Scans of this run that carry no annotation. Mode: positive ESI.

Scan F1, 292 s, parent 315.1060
(105.0318,37%); (105.0668,4%); (106.0411,4%); (111.0011,4%); (125.0961,4%); (149.0240,4%); (149.0579,100%); (150.0606,18%); (155.1088,4%); (156.0958,5%); (163.0710,4%); (167.0006,4%); (167.1060,5%); (173.0433,4%); (177.0897,24%); (179.0389,4%); (195.1094,5%); (197.1889,4%); (199.1228,4%); (201.1248,4%); (215.1726,4%); (224.0850,5%); (230.1190,4%); (238.1562,5%); (265.0693,4%); (267.1255,5%); (275.0437,4%); (279.1938,7%); (279.2341,4%); (280.2616,9%); (281.2604,8%); (282.1517,5%); (282.2118,4%); (298.2685,6%); (299.2788,7%); (313.1602,16%)

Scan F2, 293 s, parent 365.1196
(95.0817,2%); (105.0281,2%); (106.0780,2%); (127.0068,2%); (131.0468,2%); (143.1037,2%); (169.1269,2%); (175.1102,2%); (183.1012,2%); (191.1025,2%); (195.0978,5%); (197.0604,2%); (205.0863,2%); (216.1126,2%); (223.1484,3%); (227.0650,3%); (229.1368,3%); (241.1378,3%); (242.1378,3%); (243.0974,6%); (244.1021,2%); (245.0846,2%); (250.1213,2%); (251.0443,4%); (259.1084,2%); (261.1606,2%); (266.0963,2%); (267.0312,2%); (267.1027,2%); (268.1369,2%); (269.1700,2%); (274.1244,3%); (279.1274,2%); (306.1793,2%); (329.1845,3%); (363.1759,100%)

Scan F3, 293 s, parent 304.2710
(97.1008,29%); (105.0321,71%); (113.0612,39%); (114.0570,33%); (115.0465,32%); (122.0836,35%); (129.9929,28%); (137.0567,32%); (138.0617,32%); (139.0094,35%); (155.1038,28%); (157.0785,29%); (163.1080,39%); (163.1461,28%); (169.0856,29%); (173.0851,32%); (177.0836,36%); (193.1200,38%); (196.9544,29%); (203.1264,30%); (205.0578,45%); (229.1850,32%); (230.1341,32%); (250.1873,29%); (253.0929,55%); (256.2602,100%); (257.1248,38%); (257.1504,29%); (266.1223,29%); (268.2614,52%); (270.0612,46%); (271.1732,32%); (278.0456,32%); (285.2324,35%); (286.2705,51%); (287.2781,30%)

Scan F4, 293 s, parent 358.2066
(95.0468,2%); (103.0738,9%); (105.0318,28%); (108.0880,2%); (111.0409,2%); (116.9974,2%); (123.0807,2%); (141.0894,8%); (141.1105,3%); (153.0874,2%); (155.1038,2%); (161.1149,11%); (163.0738,100%); (164.0752,13%); (165.0818,6%); (177.1101,2%); (193.9913,2%); (216.1594,2%); (231.0881,2%); (241.1971,2%); (245.8571,2%); (248.0848,2%); (251.0875,2%); (253.0572,3%); (255.2505,2%); (268.2607,2%); (276.0931,2%); (279.0477,2%); (281.0439,2%); (281.1740,2%); (289.1136,2%); (324.2577,2%); (341.1931,5%); (344.1438,2%); (356.2113,4%); (356.2789,3%)

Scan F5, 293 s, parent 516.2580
(105.0313,29%); (106.0309,15%); (107.0384,8%); (111.0426,7%); (123.0418,8%); (124.0775,8%); (127.0718,6%); (133.0849,18%); (149.0579,8%); (155.0684,12%); (155.0988,7%); (159.1008,6%); (173.0775,9%); (177.0889,50%); (178.0939,8%); (190.1175,6%); (195.0922,6%); (264.1475,6%); (305.1558,100%); (306.1571,8%); (313.0960,6%); (321.1098,28%); (322.1095,6%); (339.0692,6%); (349.1618,57%); (377.2174,17%); (378.2185,10%); (387.3057,6%); (443.3125,7%); (479.3310,6%); (489.2785,6%); (499.2549,38%); (499.3078,6%); (500.2595,19%); (513.2661,32%); (514.2677,43%)

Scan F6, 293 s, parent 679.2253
(101.0625,5%); (102.0675,7%); (124.0794,18%); (131.0684,8%); (133.0840,33%); (144.0752,7%); (146.0903,12%); (155.0985,15%); (166.0917,9%); (168.1053,6%); (175.0927,6%); (177.1102,22%); (188.1034,6%); (190.1212,6%); (219.1209,8%); (221.1341,12%); (234.1462,8%); (239.1481,5%); (243.1471,7%); (250.1570,5%); (254.1432,6%); (265.1639,14%); (297.9388,5%); (300.1874,6%); (309.1853,5%); (337.1029,64%); (338.1027,12%); (353.2173,5%); (365.1342,100%); (366.1373,24%); (375.2115,5%); (415.2418,5%); (447.9922,5%); (573.3469,8%); (655.9708,5%); (676.2954,6%)

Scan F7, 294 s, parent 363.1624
(97.1007,5%); (105.0311,27%); (106.0369,14%); (123.1138,5%); (131.1037,6%); (142.0923,4%); (145.0222,4%); (163.0736,100%); (164.0775,42%); (165.0818,6%); (177.0904,7%); (193.0232,5%); (214.0802,4%); (219.1069,4%); (223.0771,5%); (227.1024,8%); (241.1035,10%); (241.1393,9%); (243.0976,11%); (244.0796,5%); (247.0774,5%); (255.1234,6%); (265.1227,10%); (266.1157,6%); (274.1737,5%); (275.0828,8%); (276.1458,5%); (305.1576,5%); (323.1165,4%); (329.1736,5%); (343.1006,4%); (343.2701,5%); (349.0925,5%); (361.0352,5%); (361.1893,7%); (361.2267,8%)

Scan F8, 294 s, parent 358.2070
(103.0739,21%); (104.0797,4%); (105.0318,30%); (106.0345,7%); (109.0657,2%); (113.0633,3%); (127.0717,2%); (129.0471,2%); (134.0705,3%); (141.0883,20%); (145.0965,2%); (161.1165,10%); (163.0737,100%); (164.0765,12%); (183.0971,3%); (194.0023,2%); (199.0188,2%); (201.1104,6%); (213.2026,3%); (219.1522,3%); (225.1008,5%); (229.2150,2%); (250.1086,2%); (257.0036,3%); (260.1312,2%); (264.0828,2%); (268.1270,3%); (269.1372,2%); (273.1658,4%); (298.2064,2%); (324.2289,2%); (340.1389,2%); (340.2892,2%); (341.1909,4%); (355.2805,3%); (356.2745,4%)

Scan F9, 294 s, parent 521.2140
(111.0410,63%); (116.0616,31%); (124.0819,33%); (125.0894,29%); (127.0739,28%); (130.0223,29%); (133.0819,73%); (133.1008,28%); (155.1032,33%); (168.1060,30%); (171.0820,29%); (177.1090,47%); (184.0507,28%); (199.0946,29%); (201.1071,49%); (210.9962,31%); (212.1298,35%); (215.1316,43%); (242.1458,36%); (261.1117,31%); (273.1643,55%); (287.1816,44%); (288.9613,29%); (312.0309,29%); (320.1748,28%); (335.7968,30%); (342.0960,29%); (348.1013,29%); (362.1165,30%); (401.2101,56%); (415.2275,42%); (423.2710,28%); (487.2877,100%); (488.2858,81%); (519.2950,41%); (519.3204,84%)

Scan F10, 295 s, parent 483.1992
(115.0422,50%); (145.0126,42%); (146.0896,72%); (149.1380,42%); (155.0913,46%); (160.9871,46%); (169.9630,44%); (197.1301,42%); (199.0609,54%); (207.1360,42%); (210.0443,46%); (213.1010,48%); (215.1345,46%); (225.1247,44%); (227.0050,44%); (229.0705,56%); (237.2303,46%); (239.1480,48%); (244.1392,62%); (260.1687,42%); (261.1091,60%); (271.1796,48%); (284.9972,42%); (290.0912,44%); (291.1894,44%); (295.0938,44%); (307.2555,42%); (321.1610,50%); (333.2078,48%); (334.0939,44%); (369.1456,56%); (375.7257,50%); (429.2499,48%); (433.3227,44%); (474.7132,50%); (481.2615,100%)

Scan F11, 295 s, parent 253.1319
(95.0798,5%); (99.9384,6%); (102.9116,5%); (105.0321,37%); (105.0688,6%); (106.0361,6%); (115.0740,100%); (116.0774,4%); (123.0435,6%); (131.1028,13%); (163.0734,56%); (163.1095,7%); (164.0780,4%); (165.0779,5%); (167.1418,6%); (176.1535,5%); (177.0886,53%); (178.0907,9%); (178.9978,7%); (186.0873,6%); (195.0993,9%); (196.9822,6%); (210.0752,11%); (223.0804,10%); (232.0864,5%); (233.0415,6%); (233.1508,6%); (235.2075,5%); (237.0986,6%); (237.1844,6%); (237.2303,5%); (245.1281,5%); (247.1087,6%); (251.0513,7%); (251.1239,6%); (251.1492,7%)

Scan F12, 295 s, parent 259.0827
(105.0362,22%); (111.0765,24%); (113.0993,25%); (115.0731,18%); (117.0866,26%); (118.0707,29%); (127.0762,24%); (138.1317,22%); (144.0709,24%); (145.1013,32%); (149.1339,25%); (162.0939,22%); (164.0789,22%); (169.1269,33%); (169.8723,22%); (172.0925,27%); (177.0946,29%); (179.0016,22%); (199.0553,32%); (209.0600,31%); (217.0829,75%); (238.2204,22%); (239.2403,27%); (240.2377,28%); (251.1126,28%); (253.1140,36%); (257.1247,22%); (257.1471,25%); (257.2428,100%)

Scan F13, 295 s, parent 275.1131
(93.0168,37%); (97.0616,49%); (105.0315,100%); (107.0857,39%); (111.0430,39%); (115.0507,39%); (117.0016,53%); (123.0763,49%); (123.1190,92%); (129.0516,39%); (141.0889,86%); (147.1151,47%); (151.0744,51%); (153.0898,43%); (155.1483,49%); (169.0752,39%); (178.0904,41%); (179.1772,41%); (198.0104,47%); (201.0237,39%); (211.2013,86%); (215.0354,45%); (217.0789,47%); (218.0899,41%); (219.2099,47%); (221.0417,47%); (221.1186,61%); (233.0368,39%); (244.0828,51%); (251.0654,45%); (251.1347,57%); (256.2583,63%); (257.0992,43%); (263.1628,41%); (265.0934,49%); (271.1207,45%)

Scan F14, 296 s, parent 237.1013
(99.9602,8%); (103.0529,6%); (103.0811,6%); (105.0316,52%); (106.0353,15%); (107.0425,8%); (109.0999,8%); (113.0633,6%); (115.0741,100%); (116.0790,7%); (117.0006,6%); (123.0388,14%); (123.0785,5%); (146.0968,6%); (163.0745,26%); (164.0793,6%); (169.1605,6%); (177.0885,98%); (177.1206,11%); (178.0913,29%); (181.1573,6%); (204.1846,8%); (211.2044,5%); (218.1016,6%); (219.1393,7%); (223.0741,11%)

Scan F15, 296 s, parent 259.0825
(95.1147,49%); (98.9768,44%); (101.0605,42%); (103.0731,42%); (105.0313,40%); (111.0451,35%); (111.0807,40%); (115.0713,35%); (123.0776,67%); (132.0753,39%); (133.0986,40%); (152.9669,42%); (159.1334,33%); (161.0073,39%); (162.1015,37%); (164.0808,77%); (167.1419,33%); (174.9945,37%); (177.1419,35%); (187.1743,39%); (193.1891,40%); (209.0227,37%); (211.2025,70%); (212.2081,37%); (214.0163,40%); (216.2032,42%); (217.0832,100%); (218.0934,42%); (219.0952,37%); (219.1364,35%); (223.1677,39%); (225.9011,46%); (226.0856,35%); (237.0865,37%); (243.9188,49%); (257.2470,74%)

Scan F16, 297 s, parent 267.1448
(105.0341,27%); (105.0688,18%); (107.0836,39%); (109.0976,33%); (111.1163,25%); (119.0882,21%); (121.0992,21%); (125.1338,27%); (134.0268,19%); (137.1288,23%); (150.0620,19%); (155.0281,100%); (177.0940,19%); (185.0554,19%); (187.1313,25%); (207.1671,21%); (209.1118,37%); (209.1503,26%); (213.0894,24%); (215.0172,24%); (221.1866,19%); (223.0533,19%); (225.0382,21%); (228.0606,21%); (233.1477,20%); (234.1232,19%); (237.8063,23%); (239.2003,19%); (245.1374,26%); (249.1032,19%); (249.1764,27%); (250.1558,25%); (251.1945,20%); (265.1079,36%); (265.1410,23%); (265.1816,20%)

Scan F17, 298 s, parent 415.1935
(101.0585,12%); (107.0815,9%); (116.0487,11%); (119.0835,100%); (121.0226,10%); (121.0992,11%); (133.0615,20%); (135.0785,13%); (147.0235,12%); (161.1334,10%); (163.0735,14%); (174.1013,10%); (182.0789,10%); (185.1231,11%); (201.1066,35%); (218.0853,9%); (225.0412,10%); (226.0235,13%); (247.0868,10%); (253.0634,9%); (261.2055,11%); (263.1628,10%); (265.0109,10%); (265.1792,9%); (275.0830,11%); (290.1149,12%); (290.2030,10%); (299.6777,10%); (316.1180,9%); (319.0978,10%); (326.1433,12%); (359.2569,16%); (380.2752,10%); (399.2415,10%); (401.2171,22%); (413.3605,15%)

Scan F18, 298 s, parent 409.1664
(109.0325,7%); (109.0637,8%); (135.1269,7%); (137.0962,10%); (143.9397,8%); (157.0585,8%); (160.9902,8%); (163.0800,9%); (165.0944,8%); (167.1084,8%); (178.9949,8%); (179.1372,7%); (199.1507,8%); (200.1479,8%); (217.0813,100%); (218.0904,17%); (223.0738,17%); (223.1344,9%); (232.0810,9%); (232.1046,8%); (236.0864,8%); (239.1296,7%); (250.1055,8%); (251.0449,25%); (278.1383,8%); (305.0591,7%); (309.1088,8%); (313.6590,13%); (315.1537,9%); (363.1689,8%); (365.1306,8%); (390.1709,10%); (393.2007,8%); (395.2099,7%); (407.1400,8%); (407.2393,13%)

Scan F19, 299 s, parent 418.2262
(101.0580,4%); (111.0425,6%); (112.0457,1%); (129.0525,6%); (165.0876,1%); (183.1019,5%); (201.1104,36%); (202.1125,4%); (203.1131,1%); (217.0829,2%); (219.1200,2%); (225.1440,2%); (255.1585,3%); (257.0944,2%); (273.1661,2%); (274.1716,1%); (293.1365,2%); (311.1472,3%); (312.1456,2%); (329.1574,16%); (330.1580,3%); (347.1642,1%); (383.2067,3%); (384.2071,1%); (401.2148,100%); (402.2190,22%); (403.2215,3%); (404.2187,1%)

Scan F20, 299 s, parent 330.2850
(101.0564,9%); (105.0310,39%); (119.0839,8%); (122.1011,8%); (125.0982,8%); (129.0510,8%); (131.0535,8%); (139.0726,9%); (149.0578,100%); (151.1086,8%); (163.0723,8%); (163.1104,8%); (167.1050,8%); (168.1122,7%); (177.0822,10%); (189.1111,8%); (197.0045,8%); (201.1110,8%); (202.1131,8%); (215.1264,12%); (217.0722,10%); (228.0712,19%); (229.0894,19%); (233.0748,9%); (235.2684,8%); (239.1275,10%); (262.2476,9%); (264.2614,18%); (277.2139,16%); (278.2278,9%); (285.1851,9%); (294.2766,54%); (295.2898,20%); (312.2845,13%); (314.2719,13%); (330.2890,12%)

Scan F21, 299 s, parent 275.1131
(105.0312,94%); (105.0667,52%); (111.0094,37%); (112.9660,42%); (129.0523,90%); (139.1078,38%); (141.0672,100%); (141.0892,37%); (142.0685,46%); (151.0719,37%); (153.0576,60%); (153.0881,54%); (155.0343,37%); (157.1182,38%); (166.0625,44%); (169.0648,37%); (187.0540,44%); (195.1726,42%); (200.0635,48%); (206.0296,50%); (209.0887,40%); (212.1645,46%); (213.0661,54%); (217.0819,40%); (218.9980,40%); (223.1275,46%); (240.0866,87%); (246.0814,46%); (250.0834,40%); (254.1019,48%); (255.1053,67%); (257.0226,38%); (257.2534,44%); (270.0871,54%); (270.2374,42%); (271.0846,42%)

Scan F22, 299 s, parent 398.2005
(85.8657,2%); (91.0522,2%); (101.0578,5%); (105.0315,18%); (111.0411,20%); (119.0470,2%); (123.0432,4%); (129.0523,27%); (147.0618,4%); (163.0730,44%); (164.0754,8%); (177.0922,4%); (178.0876,2%); (183.0988,15%); (195.2059,2%); (201.1096,100%); (219.0862,2%); (219.1195,2%); (220.0820,2%); (223.1364,2%); (254.1033,2%); (255.1564,9%); (257.0864,3%); (258.0883,2%); (259.1501,6%); (273.1656,4%); (279.1371,2%); (288.1017,2%); (293.0685,2%); (298.1102,2%); (311.1446,10%); (329.1584,16%); (356.1559,2%); (363.1817,4%); (379.2815,2%); (383.2030,4%)

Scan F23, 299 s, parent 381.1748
(91.0522,6%); (105.0313,45%); (106.0350,14%); (129.0528,9%); (137.0938,6%); (141.1624,6%); (143.1045,6%); (149.0918,7%); (163.0728,100%); (164.0780,23%); (168.1483,6%); (177.0862,6%); (195.0004,6%); (199.1198,6%); (201.1086,16%); (212.0805,6%); (220.1410,6%); (222.0981,7%); (228.0965,8%); (228.1326,7%); (243.1050,7%); (249.1756,6%); (259.1506,11%); (272.1101,7%); (273.0981,8%); (275.0895,6%); (279.1425,8%); (287.1257,6%); (288.0967,6%); (294.0393,7%); (330.1806,7%); (341.0854,7%); (362.2298,7%); (363.1738,14%); (365.2253,8%); (381.1795,6%)

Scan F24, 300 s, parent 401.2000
(99.0776,2%); (101.0600,7%); (102.0584,2%); (105.0328,11%); (111.0428,11%); (129.0531,29%); (147.0628,8%); (163.0714,13%); (164.0759,2%); (169.0597,2%); (177.0895,5%); (183.0990,14%); (188.0970,3%); (191.1825,2%); (201.1106,100%); (202.1151,13%); (204.1149,2%); (210.0645,3%); (211.0887,2%); (227.1254,2%); (255.1575,12%); (256.1640,2%); (259.1546,3%); (273.1653,5%); (274.1702,2%); (286.1949,3%); (311.1458,8%); (312.1543,3%); (329.1560,14%); (330.1594,4%); (341.0893,2%); (363.1755,3%); (364.1894,3%); (383.2099,4%); (399.2295,14%); (399.3536,2%)

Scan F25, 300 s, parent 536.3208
(101.0574,15%); (102.0653,17%); (111.0434,16%); (119.0826,7%); (129.0523,10%); (131.0809,8%); (133.0824,12%); (149.0603,11%); (183.0981,15%); (201.1110,18%); (215.1264,28%); (216.1324,8%); (233.1366,8%); (239.1235,12%); (287.1832,11%); (301.1991,23%); (314.1628,7%); (319.2061,24%); (320.2104,9%); (343.1780,14%); (346.0901,7%); (401.2236,9%); (415.2305,28%); (416.2343,15%); (429.2461,100%); (430.2478,30%); (431.2256,7%); (431.2557,9%); (447.2543,29%); (448.2566,14%); (455.2645,11%); (501.3009,63%); (502.3087,8%); (519.3157,40%); (520.3212,8%); (533.3123,12%)

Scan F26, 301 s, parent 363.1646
(91.0522,12%); (105.0327,87%); (111.0425,39%); (116.0487,9%); (123.0468,14%); (123.0829,9%); (132.0798,11%); (138.0569,10%); (144.0613,11%); (149.0287,13%); (156.1106,13%); (163.0734,75%); (164.0761,40%); (166.9131,11%); (169.0848,21%); (171.0950,12%); (177.0889,100%); (179.0015,12%); (179.0973,10%); (180.0058,10%); (182.0950,11%); (204.1392,12%); (215.1403,10%); (217.1191,10%); (239.1665,10%); (241.1405,18%); (243.1032,10%); (245.1467,10%); (273.1771,10%); (275.0906,23%); (276.1755,10%); (278.0819,11%); (279.1206,14%); (304.2310,10%); (343.1964,10%); (361.2376,14%)

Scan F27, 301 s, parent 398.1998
(99.0796,2%); (105.0319,11%); (106.0390,2%); (124.0501,2%); (129.0538,4%); (132.1003,3%); (133.0825,3%); (137.1288,2%); (156.0336,2%); (163.0718,4%); (164.0818,2%); (165.0944,2%); (169.0867,4%); (177.0894,100%); (178.0915,12%); (179.1559,2%); (187.0649,2%); (187.0965,7%); (193.1227,2%); (195.0949,2%); (199.0216,2%); (207.0526,2%); (214.1500,2%); (219.0745,2%); (234.0928,3%); (240.1113,3%); (255.1678,2%); (259.1510,12%); (279.0940,2%); (299.1341,2%); (339.1422,2%); (361.3110,2%); (363.1789,42%); (363.2902,2%); (364.1810,10%); (366.1835,2%)

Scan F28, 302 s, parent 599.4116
(105.0341,10%); (115.0726,11%); (117.0879,100%); (124.0792,28%); (133.0826,50%); (146.0911,23%); (155.0930,19%); (168.1053,27%); (174.1013,9%); (175.1306,96%); (176.1348,21%); (177.1111,38%); (179.0973,12%); (210.1204,9%); (221.1362,31%); (223.1230,9%); (232.1258,11%); (233.1728,61%); (234.1715,10%); (263.1402,11%); (265.1692,10%); (276.1557,9%); (283.1738,11%); (291.2117,28%); (292.2112,10%); (307.1882,8%); (309.1857,13%); (325.1782,9%); (359.1187,8%); (365.1326,20%); (401.2157,9%); (407.2912,9%); (577.5306,10%); (578.0119,10%); (580.3349,10%); (597.3629,10%)

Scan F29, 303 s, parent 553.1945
(101.0605,16%); (102.0670,22%); (105.0315,100%); (106.0329,19%); (111.0419,44%); (124.0797,35%); (125.1005,19%); (133.0837,58%); (144.0751,12%); (146.0928,21%); (155.0999,15%); (177.0876,82%); (177.1094,29%); (178.0903,17%); (197.0437,12%); (200.1339,13%); (220.0821,13%); (221.1356,19%); (223.1289,17%); (231.1122,12%); (245.1300,13%); (273.1683,15%); (274.1750,22%); (281.0486,19%); (307.1853,14%); (307.8448,12%); (349.8842,12%); (359.1196,30%); (401.2051,18%); (517.2925,14%); (535.3097,17%); (537.2471,40%); (538.2303,15%); (551.1987,29%); (551.3134,25%); (551.3735,21%)

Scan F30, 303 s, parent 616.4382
(102.0654,10%); (117.0895,39%); (124.0797,43%); (133.0843,49%); (134.0861,14%); (146.0918,16%); (155.0976,9%); (173.1086,9%); (175.0990,8%); (175.1307,79%); (176.1313,11%); (177.1079,23%); (199.1208,10%); (210.1135,10%); (221.1357,23%); (225.0800,12%); (227.1250,12%); (233.1722,64%); (287.1932,8%); (291.2151,45%); (303.1179,9%); (305.1508,10%); (337.0992,17%); (349.2545,35%); (350.2582,16%); (365.1282,8%); (407.2980,12%); (413.2111,8%); (415.2637,9%); (459.2683,8%); (577.5198,8%); (583.3094,17%); (584.3159,9%); (599.4339,100%); (600.4373,23%); (601.4409,14%)

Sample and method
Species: Homo sapiens
Acquired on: maXis
Preparation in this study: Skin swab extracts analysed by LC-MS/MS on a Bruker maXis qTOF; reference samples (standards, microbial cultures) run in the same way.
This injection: material: skin swab
Dataset: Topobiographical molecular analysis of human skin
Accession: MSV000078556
